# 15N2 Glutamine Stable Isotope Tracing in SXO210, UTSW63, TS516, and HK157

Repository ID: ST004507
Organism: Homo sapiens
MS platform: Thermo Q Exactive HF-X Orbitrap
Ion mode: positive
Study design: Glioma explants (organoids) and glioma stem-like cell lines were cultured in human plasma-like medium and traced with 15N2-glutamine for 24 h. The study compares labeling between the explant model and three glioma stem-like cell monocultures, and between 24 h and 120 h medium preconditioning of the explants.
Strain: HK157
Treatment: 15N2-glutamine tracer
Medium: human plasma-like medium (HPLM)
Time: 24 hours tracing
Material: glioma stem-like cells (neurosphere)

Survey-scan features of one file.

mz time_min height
399.244 1.15 7.3e4
370.367 1.17 1.5e5
694.420 1.17 1.3e5
97.076 1.17 1.3e5
650.896 1.17 1.1e5
696.435 1.17 1.1e5
756.588 1.17 9.2e4
273.166 1.19 2.0e5
608.383 1.19 1.8e5
332.279 1.19 1.3e5
250.177 1.19 1.3e5
342.336 1.19 1.2e5
571.685 1.19 1.1e5
604.352 1.19 7.8e4
578.521 1.21 1.1e5
399.328 1.21 8.6e4
652.409 1.23 1.6e5
762.525 1.23 1.3e5
201.105 1.23 6.4e4
264.084 1.23 6.3e4
842.588 1.25 2.4e5
275.124 1.25 1.8e5
424.340 1.25 1.0e5
192.101 1.25 7.7e4
93.021 1.25 6.7e4
163.132 1.25 6.3e4
402.232 1.25 4.4e4
330.335 1.27 3.2e5
814.557 1.27 1.0e5
221.128 1.27 8.0e4
560.326 1.27 7.9e4
628.882 1.27 7.9e4
241.133 1.27 7.7e4
181.158 1.27 7.3e4
359.371 1.27 7.2e4
790.556 1.29 3.0e5
476.304 1.29 2.8e5
482.234 1.29 2.3e5
269.098 1.29 2.2e5
524.369 1.29 2.1e5
